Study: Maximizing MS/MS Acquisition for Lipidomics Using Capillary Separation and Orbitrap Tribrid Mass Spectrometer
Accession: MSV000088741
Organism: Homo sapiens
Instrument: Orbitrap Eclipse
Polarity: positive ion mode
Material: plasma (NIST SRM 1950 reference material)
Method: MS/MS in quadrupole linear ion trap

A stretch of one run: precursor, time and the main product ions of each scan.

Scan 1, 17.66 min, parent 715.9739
184.0661(75)
356.7851(36)
384.7751(100)
398.7160(17)
399.7730(18)
426.8080(83)
441.6581(39)
468.8110(56)
469.2000(19)
483.8740(43)
510.9190(88)
514.8381(49)
521.8900(17)
533.9810(20)
542.8710(29)
578.9351(61)
591.9290(28)
605.9250(61)

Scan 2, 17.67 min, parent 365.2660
67.0260(17)
83.1011(25)
95.1200(22)
97.1080(32)
98.0910(24)
109.1301(18)
111.0790(19)
121.0910(45)
122.1340(37)
135.1201(34)
136.1340(37)
150.1180(21)
254.3010(31)
255.2350(88)
272.3221(25)
273.2640(61)
347.3690(63)
365.2701(100)

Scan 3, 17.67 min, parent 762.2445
95.0670(11)
98.1280(15)
112.0810(16)
126.0981(16)
140.1660(16)
154.1091(18)
168.1340(12)
182.1500(12)
238.2171(79)
239.2531(100)
240.2171(30)
241.2390(42)
248.1950(12)
249.1800(26)
266.2040(17)
267.2730(19)
284.2450(49)
285.1700(77)

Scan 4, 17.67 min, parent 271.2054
54.9520(49)
56.9590(64)
67.0400(65)
69.0581(79)
71.0331(51)
72.0431(44)
81.1040(86)
83.1060(95)
84.0570(42)
85.0670(41)
95.0910(80)
96.1100(48)
99.1001(55)
109.1360(58)
111.1070(50)
121.1240(100)
135.1201(72)
253.2970(85)

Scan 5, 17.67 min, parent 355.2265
56.9520(7)
70.9960(2)
73.0020(14)
81.0790(2)
85.0480(2)
91.0731(14)
95.0670(4)
97.0470(2)
109.0900(2)
123.0850(2)
243.0081(3)
249.1270(2)
267.1841(2)
268.8420(3)
285.0211(24)
299.2241(33)
337.2830(2)
355.2270(100)

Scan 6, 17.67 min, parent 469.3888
61.9991(6)
85.0730(3)
311.2710(9)
312.3220(19)
328.3590(8)
329.3670(15)
368.4200(27)
369.4001(100)
413.4060(3)

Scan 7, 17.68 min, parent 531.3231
104.1040(10)
105.1151(4)
119.1281(8)
184.0670(10)
185.1010(4)
309.1610(13)
401.2380(4)
419.2250(6)
441.2870(11)
443.2800(5)
475.2600(100)
513.4611(4)

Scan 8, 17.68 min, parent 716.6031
86.0881(4)
184.0090(100)
353.3000(5)
386.3070(14)

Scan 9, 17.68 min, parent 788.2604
81.0220(15)
83.0550(20)
108.9711(18)
133.0020(24)
184.1160(100)
224.2290(18)
226.2221(27)
238.2070(56)
239.9570(14)
266.2961(49)
268.1081(15)
280.1950(96)
282.1801(33)
284.2070(32)
292.3411(36)
306.3050(31)
310.2850(31)
324.2660(47)

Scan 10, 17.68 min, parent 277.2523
56.9631(93)
71.0870(28)
81.0180(33)
95.1180(46)
109.0901(35)
123.0620(58)
124.1021(21)
124.9970(23)
133.1270(24)
137.0650(32)
157.0400(31)
161.0710(33)
165.0410(38)
179.1611(21)
203.0070(21)
221.0440(98)
235.1560(100)
259.1891(25)

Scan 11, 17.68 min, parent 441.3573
56.9271(35)
81.0571(21)
83.0251(18)
95.0370(19)
99.0920(48)
109.1350(19)
111.1341(18)
121.0660(17)
123.1040(18)
139.0800(28)
159.0390(61)
185.0921(29)
203.0690(100)
265.2151(28)
341.4090(20)
352.1470(21)
381.3260(64)
385.2410(92)

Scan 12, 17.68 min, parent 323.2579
57.0271(9)
69.0401(5)
70.9400(3)
80.9571(5)
83.0310(4)
94.9850(6)
97.0960(4)
109.1470(4)
123.1440(5)
133.0110(35)
161.1080(36)
211.1540(6)
217.1861(14)
267.1790(100)
305.3061(8)

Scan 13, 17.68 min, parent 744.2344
81.0880(9)
83.0731(7)
95.0360(16)
98.0520(8)
109.0701(9)
112.0930(14)
123.1340(7)
126.1140(14)
140.0820(20)
154.1071(18)
168.1051(14)
182.1620(14)
184.0140(12)
238.2030(100)
240.1770(22)
248.1290(24)
266.2591(16)
284.1830(28)

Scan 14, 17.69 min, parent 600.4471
89.0300(20)
95.1261(22)
100.0580(9)
101.0910(9)
123.0820(14)
133.0531(28)
141.1780(11)
176.9870(18)
184.1810(16)
236.9560(15)
339.3590(11)
340.3681(16)
355.2201(63)
411.2180(18)
425.3820(100)
439.4641(10)
453.4070(45)
529.5480(10)

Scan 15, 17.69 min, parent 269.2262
54.9081(35)
56.9081(15)
68.9581(15)
71.0600(6)
81.1070(10)
83.0570(13)
85.0830(5)
94.9920(10)
97.0900(8)
99.0591(100)
109.0460(6)
111.0590(7)
121.0680(5)
123.1420(5)
135.0531(6)
148.9951(4)
213.1000(5)
251.2110(7)

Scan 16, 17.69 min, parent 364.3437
135.1740(67)
136.1620(18)
149.1920(29)
163.1650(8)
253.2740(16)
254.2711(100)
271.3320(17)
272.3200(70)
345.3990(9)
346.3450(50)

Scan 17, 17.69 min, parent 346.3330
57.0471(24)
58.0780(9)
79.1141(6)
81.1060(21)
87.1121(7)
95.1161(22)
96.1230(11)
97.1131(27)
107.1291(11)
113.1370(5)
114.1380(5)
122.1500(6)
125.1100(5)
135.1510(20)
136.1290(7)
149.1351(9)
254.3161(13)
346.3361(100)

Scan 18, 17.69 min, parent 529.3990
86.0910(5)
104.1050(76)
184.0670(100)
346.3391(3)
511.4630(19)

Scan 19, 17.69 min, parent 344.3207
55.0000(37)
56.9490(100)
57.9501(40)
67.0031(58)
69.0321(77)
70.0490(39)
71.0080(57)
72.1050(61)
73.0560(39)
81.0340(81)
83.1070(89)
85.0421(48)
95.1001(86)
96.1010(46)
97.1040(91)
111.1001(53)
135.0381(47)
270.2740(86)

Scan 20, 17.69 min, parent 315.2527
56.9940(12)
71.0201(9)
81.0561(11)
91.0360(10)
95.0181(7)
97.0931(7)
116.9790(10)
121.1610(15)
131.1300(11)
133.1160(30)
139.1160(25)
149.0420(9)
159.1331(100)
173.1750(43)
185.0990(18)
203.0270(22)
253.2410(15)
255.2110(24)

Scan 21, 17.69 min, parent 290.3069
57.0141(73)
58.0290(88)
59.0340(91)
60.0280(84)
61.0620(58)
68.9950(61)
70.0881(72)
73.0340(75)
74.0220(72)
83.0441(76)
84.0340(89)
85.1050(85)
86.0950(69)
87.1070(58)
97.0751(93)
98.0831(100)
99.0800(76)
100.1131(57)

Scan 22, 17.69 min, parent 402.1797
72.9210(17)
91.0270(16)
98.9700(70)
99.9620(16)
149.0160(25)
149.9180(17)
166.9960(28)
171.0360(28)
221.1120(42)
222.0320(54)
225.0530(92)
226.0430(100)
239.0560(62)
240.0491(82)
295.1300(31)
296.0861(85)
299.9050(18)
385.2390(18)

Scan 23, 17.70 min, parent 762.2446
112.0171(18)
119.0640(43)
123.1411(22)
133.0671(29)
145.1180(21)
183.9741(34)
238.2190(69)
239.1630(74)
240.2171(100)
241.2790(34)
242.3031(36)
267.1610(21)
284.1571(18)
285.1790(82)
286.1130(66)
401.2590(35)
719.2321(18)
729.4700(18)

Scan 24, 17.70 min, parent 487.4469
102.0461(8)
146.8580(4)
156.0650(12)
174.1640(100)
341.3420(4)
346.3730(40)
354.3820(23)
469.4130(4)

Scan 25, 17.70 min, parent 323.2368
56.9071(10)
95.0230(4)
109.1050(4)
123.1240(3)
132.9921(42)
161.0571(38)
211.0390(7)
217.1770(16)
267.1570(100)
305.2540(5)

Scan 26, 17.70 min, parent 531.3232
74.0300(9)
88.0270(6)
102.0981(69)
104.1110(14)
119.1410(11)
133.0040(5)
159.1061(12)
309.1931(8)
381.3040(6)
395.2820(8)
420.1651(7)
442.2600(9)
444.3221(6)
473.0521(8)
473.4480(9)
475.2870(15)
476.3080(100)
514.3660(10)

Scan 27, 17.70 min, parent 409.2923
56.9880(100)
66.9810(7)
71.0090(29)
80.9370(8)
85.0280(11)
95.0620(16)
99.0620(13)
109.1391(10)
123.1250(5)
174.9550(20)
270.3081(6)
299.2661(10)
327.1700(34)
355.2470(45)
367.2060(9)
369.0301(10)
383.0990(5)
393.4220(5)

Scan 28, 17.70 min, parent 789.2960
69.0130(51)
81.0060(74)
86.0161(73)
89.0150(32)
95.1080(50)
98.0251(26)
104.1240(23)
109.0560(37)
133.1110(35)
184.0061(85)
237.0850(22)
255.2090(22)
267.2950(45)
269.0341(26)
281.2761(53)
292.2180(30)
293.2780(100)
311.0370(26)

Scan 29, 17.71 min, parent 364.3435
57.0501(13)
67.0641(20)
69.0810(13)
93.0950(15)
97.1121(35)
98.0971(27)
107.0950(19)
109.1350(17)
121.1251(55)
122.1441(48)
135.0811(43)
136.1451(47)
149.0870(18)
150.1100(26)
255.3011(100)
272.3140(30)
346.3020(15)
347.3820(79)

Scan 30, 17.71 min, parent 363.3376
57.0560(59)
67.0581(23)
81.1040(39)
83.0701(31)
95.1151(38)
97.1021(49)
98.1330(24)
109.1480(22)
111.1330(22)
122.1190(20)
135.1400(68)
136.1340(22)
149.0410(72)
252.2850(21)
253.2870(100)
270.3351(22)
271.3080(87)
345.3590(76)
